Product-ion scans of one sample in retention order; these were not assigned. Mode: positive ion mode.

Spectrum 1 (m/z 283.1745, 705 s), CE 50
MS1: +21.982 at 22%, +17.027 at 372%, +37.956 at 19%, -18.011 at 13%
161.896 (80), 95.018 (96), 89.060 (100), 79.922 (85)

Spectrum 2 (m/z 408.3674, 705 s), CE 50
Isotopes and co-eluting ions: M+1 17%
346.739 (91), 246.712 (93), 162.449 (93), 123.644 (100), 90.827 (92), 61.919 (85), 60.586 (84), 50.466 (84)

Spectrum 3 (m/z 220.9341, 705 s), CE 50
188.459 (90), 93.183 (99), 79.476 (100), 69.491 (89), 53.691 (84)

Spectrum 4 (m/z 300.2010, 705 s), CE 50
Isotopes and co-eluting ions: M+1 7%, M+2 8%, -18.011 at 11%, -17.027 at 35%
210.187 (100), 206.842 (85), 203.747 (89), 124.769 (89), 94.480 (99), 66.578 (93)

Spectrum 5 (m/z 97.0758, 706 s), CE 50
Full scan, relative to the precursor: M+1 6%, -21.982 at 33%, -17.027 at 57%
97.076 (100), 88.717 (9)

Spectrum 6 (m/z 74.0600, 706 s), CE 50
74.060 (6), 46.065 (100)

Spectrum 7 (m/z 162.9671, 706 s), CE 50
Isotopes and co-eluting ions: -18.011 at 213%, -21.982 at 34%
159.720 (91), 146.587 (80), 140.805 (100), 132.712 (83), 77.614 (85), 45.095 (75), 42.161 (84)

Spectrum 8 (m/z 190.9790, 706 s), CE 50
105.963 (100), 77.467 (88), 71.382 (76), 55.778 (76), 50.077 (85), 44.451 (86)

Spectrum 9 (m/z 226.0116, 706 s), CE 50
189.664 (81), 186.304 (78), 99.616 (76), 73.287 (72), 59.068 (100)

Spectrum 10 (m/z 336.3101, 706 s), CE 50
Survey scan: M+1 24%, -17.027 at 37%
164.456 (100), 162.092 (78), 111.933 (92), 109.306 (100), 54.772 (73), 51.676 (85)

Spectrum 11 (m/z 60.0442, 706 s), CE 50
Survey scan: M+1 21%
60.044 (100), 54.913 (1), 48.329 (1), 46.426 (1), 43.018 (36), 42.034 (1)

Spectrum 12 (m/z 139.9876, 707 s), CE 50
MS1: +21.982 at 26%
124.392 (37), 116.972 (100), 102.807 (36), 89.931 (39), 85.097 (35), 79.582 (36), 66.612 (41), 63.148 (47)

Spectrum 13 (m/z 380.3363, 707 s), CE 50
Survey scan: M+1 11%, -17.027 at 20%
183.820 (93), 86.760 (89), 53.432 (100)

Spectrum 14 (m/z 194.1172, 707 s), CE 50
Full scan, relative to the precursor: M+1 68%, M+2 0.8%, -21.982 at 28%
194.117 (74), 135.044 (100), 107.049 (19), 89.881 (7), 58.065 (30)

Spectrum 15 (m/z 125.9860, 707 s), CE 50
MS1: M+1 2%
57.809 (89), 46.066 (100)

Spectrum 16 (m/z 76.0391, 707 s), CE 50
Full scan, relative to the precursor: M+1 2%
76.039 (100), 58.180 (52), 54.258 (63), 45.274 (53)

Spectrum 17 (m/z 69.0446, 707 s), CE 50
69.045 (100), 52.615 (10)

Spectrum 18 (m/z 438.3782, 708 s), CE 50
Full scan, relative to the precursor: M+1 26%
89.059 (100), 81.547 (91), 50.178 (74)

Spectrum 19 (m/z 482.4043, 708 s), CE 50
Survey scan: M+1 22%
474.259 (81), 407.263 (100), 375.171 (97), 348.370 (84), 330.141 (84), 308.774 (90), 308.302 (88), 308.107 (82), 261.749 (85), 247.914 (91), 189.031 (86), 172.913 (88), 163.080 (82), 141.068 (100), 79.079 (84), 78.923 (87), 64.965 (88), 60.044 (87)

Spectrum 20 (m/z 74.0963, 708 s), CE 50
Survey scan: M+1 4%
74.096 (100), 46.065 (11)

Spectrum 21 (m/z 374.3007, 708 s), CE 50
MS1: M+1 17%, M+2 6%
215.324 (74), 174.257 (90), 170.386 (78), 95.281 (98), 95.095 (100), 70.477 (98), 55.402 (90)

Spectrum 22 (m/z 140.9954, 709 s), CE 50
117.971 (87), 77.117 (65), 67.671 (84), 65.283 (78), 62.819 (76), 58.933 (100), 45.846 (69)

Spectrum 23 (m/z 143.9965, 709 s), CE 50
75.911 (24), 72.081 (100), 55.071 (27), 54.772 (26), 53.295 (25)

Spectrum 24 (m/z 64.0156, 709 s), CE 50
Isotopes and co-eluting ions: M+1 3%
62.397 (74), 60.527 (72), 60.074 (70), 59.603 (77), 59.118 (76), 58.954 (76), 58.620 (70), 58.416 (77), 57.698 (100), 56.587 (70), 54.769 (82), 54.246 (76), 54.121 (87), 52.768 (77), 50.073 (76), 46.646 (71), 46.348 (78), 45.908 (70)

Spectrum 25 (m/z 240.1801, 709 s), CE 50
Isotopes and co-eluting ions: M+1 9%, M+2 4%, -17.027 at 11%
142.262 (69), 75.223 (66), 62.968 (100), 52.069 (73)

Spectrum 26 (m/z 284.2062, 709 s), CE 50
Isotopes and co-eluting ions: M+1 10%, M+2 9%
200.116 (85), 145.620 (92), 94.349 (100), 88.291 (91), 61.881 (86), 57.296 (93)

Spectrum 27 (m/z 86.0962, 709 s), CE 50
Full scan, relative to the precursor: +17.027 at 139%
86.096 (100), 86.060 (45)

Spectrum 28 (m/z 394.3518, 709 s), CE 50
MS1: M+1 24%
323.257 (100), 228.427 (66), 203.436 (59), 174.485 (57), 139.441 (58), 104.723 (62), 87.047 (59), 74.778 (55)

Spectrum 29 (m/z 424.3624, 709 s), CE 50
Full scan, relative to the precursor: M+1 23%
310.559 (85), 305.999 (100), 301.553 (93), 190.434 (88), 127.113 (98), 107.367 (95), 93.033 (95), 77.418 (95)

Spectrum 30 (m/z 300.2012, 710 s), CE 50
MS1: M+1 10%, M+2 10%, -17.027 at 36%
263.325 (74), 97.651 (63), 94.361 (72), 94.267 (75), 89.060 (100), 78.178 (80), 59.801 (82), 56.928 (77), 52.549 (70)

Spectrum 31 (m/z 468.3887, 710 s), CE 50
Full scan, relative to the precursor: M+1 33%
341.431 (90), 325.530 (100), 296.398 (95), 174.457 (79), 139.805 (84), 132.918 (94), 128.554 (87), 70.856 (78)

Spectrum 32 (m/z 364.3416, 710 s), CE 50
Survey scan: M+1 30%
251.398 (62), 248.650 (76), 228.434 (100), 177.341 (64), 103.496 (67), 94.709 (67), 88.364 (60), 83.290 (59), 53.398 (68)

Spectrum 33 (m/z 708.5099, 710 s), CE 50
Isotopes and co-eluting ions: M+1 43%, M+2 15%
439.204 (87), 327.080 (100), 315.649 (73), 245.706 (69), 144.436 (54), 138.862 (61)

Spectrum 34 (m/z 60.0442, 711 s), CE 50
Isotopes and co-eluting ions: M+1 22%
60.044 (100), 43.018 (34), 42.034 (2)

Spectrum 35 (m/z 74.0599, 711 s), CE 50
74.060 (6), 46.065 (100)

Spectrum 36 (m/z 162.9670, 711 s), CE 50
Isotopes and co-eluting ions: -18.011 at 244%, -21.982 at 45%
155.900 (100), 102.539 (100), 64.307 (99)

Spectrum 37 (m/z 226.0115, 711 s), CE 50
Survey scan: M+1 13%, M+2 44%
188.929 (76), 159.187 (74), 117.409 (100), 116.385 (73), 103.001 (68), 90.822 (71), 85.554 (76), 71.272 (76), 59.758 (75)

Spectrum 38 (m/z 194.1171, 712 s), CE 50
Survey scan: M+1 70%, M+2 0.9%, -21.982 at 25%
194.118 (60), 135.044 (100), 107.049 (29), 93.936 (7), 58.065 (26)

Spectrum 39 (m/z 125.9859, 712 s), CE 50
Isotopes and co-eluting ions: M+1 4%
59.805 (89), 53.828 (88), 50.820 (85), 45.509 (100), 40.349 (92)

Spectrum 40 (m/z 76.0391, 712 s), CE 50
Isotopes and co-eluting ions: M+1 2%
76.039 (100), 73.779 (62), 47.669 (60)

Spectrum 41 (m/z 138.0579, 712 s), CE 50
117.008 (16), 100.896 (14), 91.050 (51), 76.030 (100), 61.916 (13), 47.032 (16), 45.024 (25)

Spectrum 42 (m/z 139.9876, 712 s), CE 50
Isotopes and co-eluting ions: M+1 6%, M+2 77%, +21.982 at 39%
116.972 (100), 109.962 (46), 57.935 (49)

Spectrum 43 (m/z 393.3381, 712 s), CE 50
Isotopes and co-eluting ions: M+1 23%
322.254 (100), 174.065 (23), 129.106 (26), 73.046 (25)

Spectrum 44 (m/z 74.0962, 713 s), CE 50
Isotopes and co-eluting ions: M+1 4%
74.096 (100), 46.065 (10)

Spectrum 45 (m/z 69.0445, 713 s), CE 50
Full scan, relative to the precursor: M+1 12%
69.045 (100), 63.838 (10), 48.654 (10), 45.940 (8)

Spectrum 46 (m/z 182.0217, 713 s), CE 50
139.123 (100), 72.125 (36), 68.172 (35), 56.641 (34)

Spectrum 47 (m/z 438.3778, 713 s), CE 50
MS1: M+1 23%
343.716 (75), 221.959 (77), 180.841 (77), 89.059 (100)

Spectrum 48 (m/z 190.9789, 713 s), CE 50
105.963 (90), 101.077 (100), 78.478 (80), 74.219 (93), 49.481 (95), 45.613 (76)

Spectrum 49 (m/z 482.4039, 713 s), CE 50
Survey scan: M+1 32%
314.781 (100), 287.708 (77), 151.915 (78), 108.981 (80), 73.893 (79)

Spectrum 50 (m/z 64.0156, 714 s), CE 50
62.378 (90), 61.877 (90), 60.006 (67), 59.672 (78), 59.233 (83), 58.481 (81), 58.120 (77), 57.356 (76), 54.023 (72), 51.188 (98), 47.529 (89), 46.178 (77), 46.098 (79), 43.267 (95), 41.959 (100), 41.460 (75), 41.057 (86)

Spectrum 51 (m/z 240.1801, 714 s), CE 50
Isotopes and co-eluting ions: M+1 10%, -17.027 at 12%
184.148 (99), 89.060 (100), 72.934 (91), 67.097 (86)

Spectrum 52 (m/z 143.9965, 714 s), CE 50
84.244 (26), 72.081 (100), 68.676 (31), 44.918 (23)

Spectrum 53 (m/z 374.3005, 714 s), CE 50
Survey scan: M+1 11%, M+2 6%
342.645 (90), 272.011 (100), 156.558 (94), 80.951 (85), 65.880 (88), 62.739 (89)

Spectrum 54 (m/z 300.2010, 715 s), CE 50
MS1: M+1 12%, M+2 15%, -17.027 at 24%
296.138 (89), 190.100 (82), 99.109 (86), 67.068 (100)

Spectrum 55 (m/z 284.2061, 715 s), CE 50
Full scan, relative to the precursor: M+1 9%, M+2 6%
281.765 (87), 246.131 (100), 57.710 (85), 50.947 (83)

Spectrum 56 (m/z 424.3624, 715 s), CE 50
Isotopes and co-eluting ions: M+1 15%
318.027 (92), 291.775 (84), 266.139 (87), 185.010 (100), 89.060 (98), 64.915 (94)

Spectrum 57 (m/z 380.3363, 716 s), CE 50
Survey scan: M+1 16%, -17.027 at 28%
292.079 (94), 191.273 (98), 71.321 (100), 67.914 (92), 63.927 (94)

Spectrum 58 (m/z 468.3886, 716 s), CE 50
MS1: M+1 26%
314.450 (79), 231.914 (85), 99.216 (75), 95.091 (100), 62.231 (82), 54.445 (88), 53.829 (84)

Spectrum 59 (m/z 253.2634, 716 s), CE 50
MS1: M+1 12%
253.264 (100), 185.053 (36), 173.034 (44), 161.567 (40), 80.501 (39), 54.884 (37), 53.780 (45)

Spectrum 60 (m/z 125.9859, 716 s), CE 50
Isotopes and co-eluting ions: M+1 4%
102.283 (73), 84.960 (100), 55.504 (80), 51.985 (74), 47.795 (65), 47.113 (71)

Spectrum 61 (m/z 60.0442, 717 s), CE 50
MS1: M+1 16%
60.044 (100), 43.018 (35), 42.034 (1)

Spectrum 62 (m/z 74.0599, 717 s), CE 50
74.060 (6), 46.065 (100)

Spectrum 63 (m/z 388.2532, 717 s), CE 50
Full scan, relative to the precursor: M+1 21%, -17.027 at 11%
251.383 (89), 250.618 (88), 186.493 (100), 145.594 (85), 142.949 (89), 125.049 (79), 99.653 (89), 81.823 (79), 72.874 (90), 61.480 (99), 61.412 (90)

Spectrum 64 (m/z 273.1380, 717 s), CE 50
97.894 (86), 68.921 (90), 53.947 (100)

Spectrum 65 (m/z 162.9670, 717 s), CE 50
77.571 (100), 54.534 (83), 49.271 (85)

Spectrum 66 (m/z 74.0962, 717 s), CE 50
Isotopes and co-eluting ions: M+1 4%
74.096 (100), 46.065 (11)

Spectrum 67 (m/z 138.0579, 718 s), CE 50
92.441 (34), 82.519 (37), 76.030 (100), 59.653 (43), 59.352 (39)

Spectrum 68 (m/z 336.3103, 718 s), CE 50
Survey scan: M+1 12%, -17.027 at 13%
146.823 (100), 95.678 (77), 91.705 (68), 84.426 (73)

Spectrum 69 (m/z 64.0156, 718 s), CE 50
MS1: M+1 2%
59.112 (96), 40.599 (100)

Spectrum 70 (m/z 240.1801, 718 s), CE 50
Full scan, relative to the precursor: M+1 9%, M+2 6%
177.788 (100), 153.339 (96), 69.155 (77), 62.392 (84), 57.440 (81), 56.229 (86), 50.225 (80)

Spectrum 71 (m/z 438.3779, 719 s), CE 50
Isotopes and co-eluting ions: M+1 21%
362.352 (90), 117.773 (79), 109.931 (85), 88.844 (100), 52.122 (89)

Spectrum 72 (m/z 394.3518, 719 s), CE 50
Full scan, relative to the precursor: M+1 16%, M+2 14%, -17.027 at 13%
274.241 (75), 234.160 (83), 174.202 (100), 52.654 (81)

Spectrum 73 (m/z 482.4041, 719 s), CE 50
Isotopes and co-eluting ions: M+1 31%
124.967 (82), 93.050 (66), 89.060 (100), 65.900 (68), 55.970 (82)

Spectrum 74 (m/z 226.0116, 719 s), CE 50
98.879 (100), 64.990 (86), 63.793 (94), 54.575 (90)

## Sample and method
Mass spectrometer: Thermo Orbitrap Exploris 240
Run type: blank
Dataset: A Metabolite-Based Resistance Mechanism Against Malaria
